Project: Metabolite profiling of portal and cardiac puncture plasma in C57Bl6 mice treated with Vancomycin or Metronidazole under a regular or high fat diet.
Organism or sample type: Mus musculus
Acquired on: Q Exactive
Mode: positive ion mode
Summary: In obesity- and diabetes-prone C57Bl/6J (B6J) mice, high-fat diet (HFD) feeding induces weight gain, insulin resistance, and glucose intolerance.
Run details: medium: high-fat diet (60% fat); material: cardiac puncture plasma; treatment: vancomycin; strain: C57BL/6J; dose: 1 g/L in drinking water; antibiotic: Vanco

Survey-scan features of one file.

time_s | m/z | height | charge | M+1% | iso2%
490 | 84.044 | 9.5e5 | - | - | -
490 | 418.294 | 2.3e5 | 2 | 53 | -
491 | 509.308 | 2.5e5 | - | - | -
491 | 191.039 | 2.8e6 | - | - | -
491 | 207.013 | 1.5e6 | 1 | 9 | 9
491 | 171.148 | 9.3e5 | - | - | -
491 | 337.107 | 5.4e5 | 1 | 12 | -
491 | 272.206 | 4.9e5 | 1 | 11 | -
491 | 203.113 | 3.7e5 | - | - | -
491 | 248.168 | 1.7e5 | - | - | -
491 | 302.157 | 3.3e5 | - | - | -
491 | 100.111 | 2.1e5 | - | - | -
491 | 126.054 | 1.9e5 | - | - | -
491 | 218.123 | 1.8e5 | - | - | -
492 | 244.585 | 9.5e5 | - | - | -
492 | 527.139 | 5.0e5 | - | - | -
492 | 467.230 | 3.0e5 | 2 | 65 | -
492 | 160.020 | 1.7e5 | - | - | -
492 | 167.021 | 2.2e6 | 1 | 6 | 9
492 | 148.073 | 2.0e6 | 1 | 6 | -
492 | 101.070 | 1.9e6 | - | - | -
492 | 488.164 | 1.5e6 | - | - | -
492 | 171.075 | 9.8e5 | - | - | -
492 | 170.055 | 5.9e5 | - | - | -
492 | 171.061 | 4.0e5 | - | - | -
492 | 127.049 | 2.5e5 | - | - | -
492 | 193.057 | 1.8e5 | - | - | -
492 | 186.028 | 2.8e5 | - | - | -
492 | 84.044 | 3.1e6 | 1 | 5 | -
492 | 222.987 | 3.8e5 | - | - | -
492 | 526.120 | 3.2e5 | - | - | -
492 | 80.024 | 2.7e5 | - | - | -
492 | 474.285 | 1.8e5 | - | - | -
493 | 70.065 | 2.3e6 | 1 | 8 | -
493 | 315.125 | 1.2e6 | 1 | 12 | -
493 | 168.005 | 7.2e5 | - | - | -
493 | 245.087 | 2.9e5 | - | - | -
493 | 187.035 | 2.8e5 | - | - | -
493 | 188.033 | 2.2e5 | - | - | -
493 | 409.112 | 1.9e5 | - | - | -
493 | 290.157 | 2.4e6 | 1 | 15 | -
493 | 219.096 | 5.0e5 | - | - | -
493 | 169.051 | 4.5e5 | - | - | -
493 | 489.167 | 3.7e5 | - | - | -
493 | 154.097 | 2.3e5 | - | - | -
493 | 100.075 | 2.3e5 | - | - | -
493 | 192.042 | 1.8e5 | - | - | -
493 | 129.065 | 1.7e5 | - | - | -
493 | 247.165 | 1.1e6 | - | - | -
493 | 359.088 | 5.7e5 | - | - | -
493 | 81.017 | 5.1e5 | - | - | -
493 | 375.062 | 3.3e5 | - | - | -
493 | 153.034 | 3.1e5 | - | - | -
493 | 543.113 | 2.8e5 | - | - | -
493 | 239.147 | 2.4e5 | - | - | -
493 | 269.693 | 2.2e5 | - | - | -
493 | 114.066 | 2.0e5 | - | - | -
493 | 124.086 | 1.8e5 | - | - | -
494 | 70.065 | 3.0e6 | 1 | 6 | -
494 | 132.101 | 9.4e5 | - | - | -
494 | 203.138 | 7.2e5 | - | - | -
494 | 169.065 | 4.0e5 | - | - | -
494 | 117.067 | 3.3e5 | - | - | -
494 | 114.091 | 2.4e5 | - | - | -
494 | 231.132 | 1.8e5 | - | - | -
494 | 104.106 | 1.0e6 | - | - | -
495 | 138.052 | 4.3e5 | - | - | -
495 | 240.100 | 5.0e5 | 1 | 20 | -
495 | 151.096 | 4.3e5 | - | - | -
495 | 160.033 | 4.2e5 | - | - | -
495 | 512.332 | 1.8e5 | 1 | 35 | -
496 | 360.135 | 2.4e6 | 1 | 19 | 4
496 | 518.315 | 8.3e5 | 2 | 47 | -
496 | 382.116 | 3.7e5 | 1 | 24 | -
496 | 217.128 | 2.0e5 | - | - | -
496 | 465.282 | 1.9e5 | 2 | 51 | -
496 | 220.018 | 6.8e5 | 1 | 10 | -
496 | 172.058 | 6.8e5 | 2 | 18 | -
496 | 276.178 | 2.8e5 | 1 | 22 | -
496 | 413.320 | 3.1e5 | 1 | 24 | -
497 | 398.090 | 6.1e5 | 1 | 20 | 11
497 | 186.057 | 3.8e5 | 1 | 8 | -
497 | 207.164 | 2.7e5 | 2 | 25 | -
497 | 222.015 | 2.0e5 | - | - | -
497 | 80.024 | 1.8e5 | - | - | -
498 | 174.148 | 1.7e5 | - | - | -
498 | 148.113 | 1.9e5 | - | - | -
499 | 90.976 | 2.0e5 | - | - | -
500 | 243.182 | 9.8e5 | 1 | 13 | 29
500 | 207.205 | 6.0e5 | 1 | 9 | -
501 | 106.113 | 4.8e5 | - | - | -
501 | 199.156 | 3.4e5 | - | - | -
502 | 365.114 | 1.6e6 | 1 | 21 | 5
504 | 144.981 | 5.8e5 | - | - | -
504 | 136.047 | 4.7e5 | - | - | -
504 | 179.151 | 3.1e5 | 2 | 27 | -
504 | 170.032 | 2.7e6 | - | - | -
504 | 357.294 | 1.6e6 | 1 | 19 | -
504 | 385.289 | 1.2e6 | 1 | 18 | -
504 | 540.327 | 1.1e6 | 1 | 19 | -
